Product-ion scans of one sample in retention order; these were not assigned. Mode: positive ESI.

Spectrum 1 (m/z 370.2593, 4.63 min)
370.2593 100
368.2440 34
353.2660 31
279.2294 28
351.2435 14
354.2707 12
354.2398 10
352.2447 10
355.2636 9
233.2252 8

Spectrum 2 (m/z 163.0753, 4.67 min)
105.0358 100
121.0781 21
106.0388 20
121.0342 20
145.0919 17

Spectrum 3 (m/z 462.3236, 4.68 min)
290.2076 100
462.3202 94
170.0844 26
460.2920 21
261.1151 19
272.1991 12
273.1877 10
193.1253 10
291.2284 10
189.1101 9

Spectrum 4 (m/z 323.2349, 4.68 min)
323.2367 100
113.0635 32
307.1801 31
109.0601 27
321.1697 26
305.2578 21
305.1703 21
137.0996 21
195.1039 20
289.1365 18

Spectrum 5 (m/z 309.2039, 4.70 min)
307.1897 100
293.2123 90
291.1996 88
175.1135 80
290.1815 68
275.1974 54
137.0983 37
177.0824 37
289.1767 33
289.1390 31

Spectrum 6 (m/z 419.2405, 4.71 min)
419.2444 100
417.2096 32
227.1316 27
261.1120 22
417.2662 17
229.1334 15
245.1343 12
129.0955 11
401.2217 10
179.1068 10

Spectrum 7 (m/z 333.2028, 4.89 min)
333.2014 100
149.0588 13
279.2259 12
297.2383 5
331.1671 5
159.1059 3
277.2104 3
313.2023 3
280.2375 2
295.2205 2

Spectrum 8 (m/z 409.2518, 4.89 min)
409.2560 100
407.1916 4
407.2378 4
295.2260 2
171.1407 2
221.1275 2
328.2164 2
407.2911 2
320.2259 1
284.6916 1

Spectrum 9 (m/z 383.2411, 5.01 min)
365.2361 100
381.1945 83
367.2422 71
125.0923 66
291.1989 63
381.2381 60
105.0332 56
383.2441 51
139.1147 39
245.1864 39

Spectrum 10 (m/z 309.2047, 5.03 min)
291.1925 100
309.2018 73
293.2124 62
165.0961 29
307.1891 28
273.1786 27
275.1994 27
151.1120 17
293.1678 16
292.2013 15

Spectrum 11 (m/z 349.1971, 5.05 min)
349.1966 100
347.1774 28
275.1248 25
189.0808 16
275.0887 11
331.1640 9
331.1937 9
297.1865 8
95.0857 8
316.2234 8

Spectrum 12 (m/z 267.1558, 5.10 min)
267.1557 100
265.2544 7
249.1763 6
265.1801 4
141.0870 4
174.1134 4
123.0776 4
168.1502 3
249.0995 3
249.2288 3

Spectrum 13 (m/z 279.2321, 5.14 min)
107.0836 100
277.2197 99
173.1346 80
165.1287 78
181.1220 73
109.1055 72
113.0951 63
195.1311 63
93.0712 56
260.2122 56

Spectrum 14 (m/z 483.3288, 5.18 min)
295.2314 100
189.1178 93
277.2104 83
464.3326 83
293.2166 74
279.2326 65
480.3500 65
481.3250 60
481.2428 60
483.3331 51

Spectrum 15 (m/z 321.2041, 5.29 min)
321.2048 100
319.2230 22
301.2216 21
200.1032 12
110.9876 10
149.0908 10
303.2332 10
319.1784 10
162.0718 10
304.1893 9

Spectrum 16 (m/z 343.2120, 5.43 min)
163.0742 100
105.0336 83
283.0234 51
173.1188 33
109.0981 29
215.1265 29
149.0623 27
325.2254 26
155.1079 24
323.2181 20

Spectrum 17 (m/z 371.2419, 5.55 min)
371.2363 100
369.2695 61
352.2585 47
351.2562 41
183.1371 28
209.0711 28
97.1032 27
353.2292 27
353.2686 26
263.2307 26

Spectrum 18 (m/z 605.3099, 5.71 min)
337.1041 100
338.1072 16
337.2359 15
291.1924 10
335.2213 6

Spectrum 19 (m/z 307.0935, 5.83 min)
307.0898 100
163.0753 24
291.1959 20
192.1327 7
95.0855 6
290.2077 6
288.1920 6
305.1446 5
165.0860 5
173.1260 5

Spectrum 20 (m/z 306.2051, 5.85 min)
306.2041 100
192.1449 61
204.1433 49
163.0482 48
229.0669 48
109.1011 46
288.2400 45
242.1891 44
272.2059 44
304.1472 44

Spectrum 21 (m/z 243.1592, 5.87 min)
243.1586 100
187.1302 19
151.1125 7
165.0710 7
119.0824 7
133.0773 6
200.0755 5
95.0892 4
123.1203 4
188.1364 4

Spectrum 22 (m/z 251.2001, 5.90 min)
205.1914 100
163.1131 48
167.1475 41
233.1826 41
152.1511 36
179.1487 35
113.0991 35
141.0867 34
221.1106 31
97.0603 31

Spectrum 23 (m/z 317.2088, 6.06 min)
317.2062 100
149.0601 30
150.0630 7
105.0339 4
263.2148 3
297.2346 2
151.0647 2
149.0318 2
83.0857 1
222.1847 1

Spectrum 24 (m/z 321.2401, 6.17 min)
321.2383 100
281.2499 10
319.1963 8
303.2261 7
304.2277 7
263.2082 5
151.0983 3
81.0728 3
218.1936 3
295.0888 3

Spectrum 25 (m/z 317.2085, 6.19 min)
317.2062 100
149.0589 24
150.0595 6
263.2392 2
105.0374 2
106.0237 1
263.2126 1
105.0237 1
95.0918 1
144.0972 1

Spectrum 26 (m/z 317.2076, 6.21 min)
317.2074 100
149.0600 45
150.0549 4
279.2267 3
97.1049 3
298.2726 3
105.0330 2
96.0834 2
245.2407 2
95.0869 2

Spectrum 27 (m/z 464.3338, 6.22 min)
464.3341 100
449.3611 35
293.2017 15
165.0933 12
263.2414 11
431.3545 11
351.2615 10
133.0842 9
275.1991 9
447.2983 9

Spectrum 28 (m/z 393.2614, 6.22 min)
393.2588 100
391.1573 8
305.1680 7
377.2781 7
124.1189 7
341.2195 7
193.1145 6
132.1099 6
246.1880 6
157.0954 6

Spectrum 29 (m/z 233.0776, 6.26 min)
233.0775 100
121.0977 5
181.9981 5
102.0229 4
225.0687 3
160.0246 3

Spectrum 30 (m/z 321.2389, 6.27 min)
319.2213 100
321.2384 65
258.1879 6
263.2386 5
281.2532 4

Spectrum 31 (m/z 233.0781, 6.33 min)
233.0770 100
151.1175 6
137.1383 5
213.1578 5
121.0998 4
107.0868 3

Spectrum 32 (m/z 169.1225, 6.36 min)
169.1247 100
95.0841 30
109.0998 23
133.1074 11
129.0772 9
113.0590 8
151.1470 8
97.1057 7
127.0424 6

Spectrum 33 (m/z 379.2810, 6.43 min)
379.2826 100
377.2509 7
377.3142 5
377.3008 5
277.2118 3
235.1354 3
360.2889 3
192.1486 2
276.2009 2
137.1358 2

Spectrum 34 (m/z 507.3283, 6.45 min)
507.3257 100
319.2225 17
505.3172 5
320.2234 4
211.0948 4
211.1375 2
227.1083 2
95.0839 2
505.2565 1
153.1305 1

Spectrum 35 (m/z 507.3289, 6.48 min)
507.3249 100
505.3118 27
319.2204 9
133.0877 8
227.0900 8
505.2587 8
227.1234 7
320.2320 6
213.1046 6
225.1173 5

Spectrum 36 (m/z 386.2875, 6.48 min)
148.0611 100
130.0437 51
151.0993 29
189.0466 26
367.2635 26
211.2064 25
178.1552 24
164.1018 23
123.1161 20
231.1221 20

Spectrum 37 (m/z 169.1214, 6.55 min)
169.1238 100
169.1575 16
168.1190 13
169.0898 8

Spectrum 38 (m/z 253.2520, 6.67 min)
235.2329 100
235.2046 65
141.1257 63
113.0953 59
127.0907 54
137.1307 54
111.0777 54
155.1452 54
97.0864 50
107.0877 47

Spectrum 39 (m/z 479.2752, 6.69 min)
479.2704 100
219.0057 89
349.1422 37
405.2012 30
193.0624 24
477.3207 22
191.0116 19
137.0007 19
200.9931 17
275.0651 15

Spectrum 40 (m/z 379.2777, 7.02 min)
379.2766 100
195.1160 36
193.1121 29
100.0785 26
377.2582 25
377.2983 25
237.1501 25
377.3344 23
377.2138 21
133.0805 21

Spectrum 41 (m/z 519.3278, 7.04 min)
239.0879 100
519.3235 22
240.0926 11
517.3532 11
239.0219 6
501.3499 5
178.1010 5
303.2248 5
337.2297 5

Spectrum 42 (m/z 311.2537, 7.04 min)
311.2526 100
293.2136 61
278.2374 22
109.1004 21
277.2298 21
139.1097 20
309.2403 19
81.0684 19
125.0786 18
93.0733 16

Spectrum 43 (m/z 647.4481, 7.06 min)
647.4507 100
247.1284 69
337.1054 57
319.2266 35
645.4302 32
251.1205 28
248.1345 22
318.2117 20
281.1334 18
317.2033 17

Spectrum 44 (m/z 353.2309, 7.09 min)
90.0548 100
195.0898 75
351.2532 63
333.2890 48
181.0840 43
351.2220 43
151.0751 39
247.2321 38
265.2524 38
334.2776 34

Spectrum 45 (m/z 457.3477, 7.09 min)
457.3496 100
298.2705 14
313.2708 9
441.3269 7
280.2635 7
277.2079 6
455.4020 6
158.0496 5
439.3228 5
437.3277 5

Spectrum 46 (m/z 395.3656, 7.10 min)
395.3698 100
241.1986 9
97.1000 7
295.2250 6
393.2331 6
199.1402 5
107.0885 5
393.3091 5
145.1038 5
393.2780 5

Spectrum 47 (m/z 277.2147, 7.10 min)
277.2117 100
181.1280 12
195.1356 11
179.1377 10
177.1404 10
209.1574 10
135.1082 9
241.2015 9
167.1411 8
173.1496 8

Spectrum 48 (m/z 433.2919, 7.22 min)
433.2862 100
317.2100 9
431.3247 4
263.1641 4
282.2911 3
149.0651 3
415.3301 3
239.1555 3
212.1482 3
286.1298 3

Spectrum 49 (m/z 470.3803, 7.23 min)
298.2738 100
299.2739 23
261.1000 8
468.3282 8
168.1423 6
280.2602 6
313.2527 5
277.2117 5
189.1147 4
169.1044 4

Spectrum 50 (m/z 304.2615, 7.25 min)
304.2581 100
89.0246 9
145.0722 7
173.0923 5
100.0887 5
98.0986 5
109.0643 3
247.1331 3
270.2580 3
261.1501 2

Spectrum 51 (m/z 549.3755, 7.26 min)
549.3708 100
547.3587 56
337.0962 32
546.4045 19
547.4443 7
546.3622 7
267.1194 5
277.1382 5
195.0854 5
333.2382 4

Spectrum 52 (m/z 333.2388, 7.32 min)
333.2401 100
149.0598 24
292.2488 11
99.1218 8
240.2700 7
173.1150 7
293.2469 7
313.2612 7
331.2185 6
298.1613 6

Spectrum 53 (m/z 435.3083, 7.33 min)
435.3073 100
433.2991 17
319.2089 13
419.3427 10
170.0874 9
95.0877 8
319.2395 7
433.3467 6
303.2279 6
277.2103 6

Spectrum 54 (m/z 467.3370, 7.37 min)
188.1267 100
154.1228 72
277.2161 45
295.2267 31
467.3406 31
295.2028 29
155.1078 28
109.1053 22
336.2917 22
293.1978 20

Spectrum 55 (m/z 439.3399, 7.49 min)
293.2133 100
294.2209 21
421.3221 18
195.1360 15
437.3741 14
251.2340 12
402.3119 11
169.1208 10
403.3077 9
403.3345 9

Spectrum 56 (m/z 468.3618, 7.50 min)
188.1268 100
154.1217 68
293.2139 47
451.3322 36
173.1174 31
277.2149 28
251.2277 25
296.2426 24
353.2626 22
466.3597 20

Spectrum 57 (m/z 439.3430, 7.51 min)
293.2112 100
421.3275 48
295.2273 21
306.2499 19
279.2398 17
294.2127 16
189.1115 15
437.3530 15
422.3297 14
121.1013 14

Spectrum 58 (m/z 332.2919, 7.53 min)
105.0699 100
149.0591 51
105.0368 29
295.2340 20
229.2384 20
167.1069 18
300.2496 18
267.2042 17
173.1251 17
313.2590 16

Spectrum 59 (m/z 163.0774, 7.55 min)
163.0759 100
105.0331 26
105.0713 15
105.0063 13
134.0603 12

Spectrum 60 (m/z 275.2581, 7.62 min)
204.1095 100
219.0680 97
107.0690 76
231.2102 73
119.0883 69
241.1358 69
259.2087 67
174.1413 61
241.1880 54
189.0709 52

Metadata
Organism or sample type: Homo sapiens
Acquired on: maXis
Study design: Skin swabs from human donor bodies decomposing outdoors at three facilities across seasons were profiled by untargeted LC-MS/MS. The study links metabolite changes during decomposition with microbial communities and aims to support postmortem interval prediction.
Preparation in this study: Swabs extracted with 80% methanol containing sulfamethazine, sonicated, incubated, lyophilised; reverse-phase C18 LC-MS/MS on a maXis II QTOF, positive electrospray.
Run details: treatment: decomposition of donor body outdoors; method: reverse phase C18, positive ESI, maXis II; material: skin swab; clinical group: deceased; extract: 80% methanol
Data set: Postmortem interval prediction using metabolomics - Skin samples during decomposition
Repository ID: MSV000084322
